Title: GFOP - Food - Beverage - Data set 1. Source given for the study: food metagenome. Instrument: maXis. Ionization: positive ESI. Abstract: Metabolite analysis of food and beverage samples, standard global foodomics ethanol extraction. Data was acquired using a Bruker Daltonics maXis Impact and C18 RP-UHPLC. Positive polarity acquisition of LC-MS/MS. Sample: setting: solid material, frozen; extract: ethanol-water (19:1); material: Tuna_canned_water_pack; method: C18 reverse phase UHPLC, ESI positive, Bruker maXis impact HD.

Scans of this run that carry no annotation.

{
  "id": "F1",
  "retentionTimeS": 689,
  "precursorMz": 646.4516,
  "mass": [264.2664,371.2493,380.2427,409.2690,438.2998,447.2967,452.2794,496.3261,621.4171,632.0896,632.4265,643.6202],
  "i": [6348,4382,4270,10000,4270,5957,6069,7192,4888,8315,9775,4607]
}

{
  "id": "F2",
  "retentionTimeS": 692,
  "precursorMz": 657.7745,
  "mass": [613.5646,642.1132,642.7738,657.7736],
  "i": [631,637,454,10000]
}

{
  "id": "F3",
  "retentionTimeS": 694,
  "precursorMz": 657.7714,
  "mass": [423.7653,613.5704,642.4401,655.4196,657.7720],
  "i": [321,371,747,329,10000]
}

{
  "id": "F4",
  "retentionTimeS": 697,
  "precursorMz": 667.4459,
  "mass": [651.7698,665.4516,667.4495],
  "i": [522,361,10000]
}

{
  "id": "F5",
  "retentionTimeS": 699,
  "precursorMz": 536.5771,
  "mass": [135.0045,282.2801,284.2968,381.7993,426.7892,536.5773],
  "i": [275,834,520,251,248,10000]
}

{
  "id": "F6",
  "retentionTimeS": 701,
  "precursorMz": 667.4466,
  "mass": [423.2659,438.2905,533.3239,568.3752,583.3849,621.4159,649.4172,651.4382,651.7732,652.1085,665.3931,667.4493],
  "i": [98,124,133,107,92,121,126,175,398,122,113,10000]
}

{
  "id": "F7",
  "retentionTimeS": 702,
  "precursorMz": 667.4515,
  "mass": [186.1209,380.2437,389.2461,409.7726,447.2982,467.2968,475.2952,525.3546,533.3234,651.4376,651.7729,652.1016,652.4293,665.5359,667.4507],
  "i": [93,89,97,108,100,125,138,97,114,312,344,181,98,112,10000]
}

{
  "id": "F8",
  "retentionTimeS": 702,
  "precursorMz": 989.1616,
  "mass": [157.1288,667.0998,707.4584,823.5348,986.1857,986.6968,987.1884,989.1614],
  "i": [192,194,264,219,214,274,269,10000]
}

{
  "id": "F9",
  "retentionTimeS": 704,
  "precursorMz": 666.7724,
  "mass": [409.2695,423.2683,438.2901,475.2881,496.3139,539.3546,646.4275,651.4400,651.7690,652.1110,665.2151,666.7698],
  "i": [292,282,359,258,285,261,292,691,651,298,268,10000]
}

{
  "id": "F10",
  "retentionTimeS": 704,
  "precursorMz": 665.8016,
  "mass": [186.1236,409.2683,438.2884,475.2990,505.2765,505.3321,533.3178,651.4436,651.7769,652.1010,662.4553],
  "i": [3228,5513,3386,2993,3188,3662,3386,5669,10000,4133,3464]
}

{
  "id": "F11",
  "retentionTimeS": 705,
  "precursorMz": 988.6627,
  "mass": [765.4959,902.1135,988.6612],
  "i": [328,336,10000]
}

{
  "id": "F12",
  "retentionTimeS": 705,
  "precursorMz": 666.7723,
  "mass": [311.2928,380.7458,389.2404,409.2658,438.2901,467.3115,505.3391,554.3881,651.4360,651.7772,652.0959,666.7723],
  "i": [447,549,406,355,484,604,530,378,383,784,373,10000]
}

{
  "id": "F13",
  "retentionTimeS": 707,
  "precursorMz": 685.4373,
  "mass": [667.7920,683.4440,685.4366],
  "i": [137,181,10000]
}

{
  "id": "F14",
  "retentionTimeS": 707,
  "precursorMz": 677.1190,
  "mass": [495.2684,551.3359,607.3978,608.4022,661.7844,663.4540,677.1234],
  "i": [542,796,825,522,527,469,10000]
}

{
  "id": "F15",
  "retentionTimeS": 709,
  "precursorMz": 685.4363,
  "mass": [683.4438,685.4371],
  "i": [76,10000]
}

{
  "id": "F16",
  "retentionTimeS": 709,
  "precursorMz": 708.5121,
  "mass": [439.2069,440.2004,495.2711,496.2684,551.3293,552.3348,553.3252,607.3901,608.3912,609.3887,663.3736,663.4545,664.4586,665.4647,705.4665,706.1360,706.5068,708.5121],
  "i": [691,629,4824,1749,9473,3181,764,8940,3901,731,527,10000,4314,1138,878,561,538,1223]
}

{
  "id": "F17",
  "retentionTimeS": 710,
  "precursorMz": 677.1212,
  "mass": [439.2094,475.2885,495.2670,551.3295,552.3506,607.3899,615.5722,661.4445,661.7932,663.4526,677.1205],
  "i": [317,215,701,953,353,1510,226,311,252,557,10000]
}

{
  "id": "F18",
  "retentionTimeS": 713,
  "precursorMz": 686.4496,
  "mass": [510.3268,533.3348,539.3510,568.3619,649.4204,650.4156,670.7795,671.1153,683.3831,683.4352,684.4482,686.4504],
  "i": [173,187,142,140,161,159,411,448,163,241,149,10000]
}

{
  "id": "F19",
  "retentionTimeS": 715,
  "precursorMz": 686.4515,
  "mass": [481.3083,510.3341,510.8332,533.3373,539.3762,568.3686,670.7887,671.1210,671.4508,671.7831,683.4423,686.4496],
  "i": [251,137,141,131,132,173,587,639,234,136,388,10000]
}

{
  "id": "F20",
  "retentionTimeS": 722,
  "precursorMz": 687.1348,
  "mass": [438.2946,447.2935,525.3575,671.1192,685.4348,687.1363],
  "i": [153,119,113,249,1066,10000]
}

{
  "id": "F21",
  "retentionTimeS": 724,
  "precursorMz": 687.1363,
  "mass": [380.2443,438.2965,467.3138,684.4402,685.4393,687.1365],
  "i": [154,131,150,185,977,10000]
}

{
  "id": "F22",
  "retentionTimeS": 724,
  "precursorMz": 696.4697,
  "mass": [681.1404,696.4680],
  "i": [539,10000]
}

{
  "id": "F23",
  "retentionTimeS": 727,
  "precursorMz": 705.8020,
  "mass": [481.3070,686.8115,687.1411,687.4590,690.1218,690.8052,705.8000],
  "i": [388,338,451,451,334,487,10000]
}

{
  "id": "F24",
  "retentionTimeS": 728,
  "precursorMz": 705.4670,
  "mass": [200.1200,417.2438,686.8002,687.1324,687.4804,690.1142,690.4533,705.4654],
  "i": [245,292,227,219,219,469,675,10000]
}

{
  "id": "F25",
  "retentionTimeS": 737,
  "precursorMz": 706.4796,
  "mass": [467.3064,690.4799,706.4850],
  "i": [281,296,10000]
}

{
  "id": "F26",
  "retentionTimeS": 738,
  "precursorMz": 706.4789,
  "mass": [99.0831,438.7926,481.3150,525.3520,690.1324,690.8039,703.0308,706.4817],
  "i": [222,278,202,205,256,214,222,10000]
}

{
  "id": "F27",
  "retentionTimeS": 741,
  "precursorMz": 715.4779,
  "mass": [700.1464,712.4322,713.3760,713.4655,715.4739],
  "i": [1191,4691,843,959,10000]
}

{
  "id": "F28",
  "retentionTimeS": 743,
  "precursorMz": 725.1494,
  "mass": [685.4296,686.4373,705.4650,706.4817,706.8188,709.4724,709.8148,725.1472],
  "i": [1639,531,519,800,648,560,729,10000]
}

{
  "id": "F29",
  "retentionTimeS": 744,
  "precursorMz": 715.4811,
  "mass": [700.4872,712.4304,713.4189,715.4818],
  "i": [669,2557,779,10000]
}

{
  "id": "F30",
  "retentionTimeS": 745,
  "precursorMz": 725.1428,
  "mass": [475.2849,685.4328,686.4427,706.1464,706.4831,709.4697,709.8133,710.1496,710.4760,725.1454],
  "i": [392,719,461,355,701,636,1124,585,443,10000]
}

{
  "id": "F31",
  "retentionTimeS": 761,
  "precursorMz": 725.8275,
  "mass": [685.4358,725.8331],
  "i": [651,10000]
}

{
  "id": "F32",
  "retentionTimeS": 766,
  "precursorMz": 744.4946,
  "mass": [728.8100,744.4924],
  "i": [669,10000]
}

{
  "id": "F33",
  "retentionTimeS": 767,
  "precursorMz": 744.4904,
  "mass": [728.8269,729.1556,744.4932],
  "i": [549,634,10000]
}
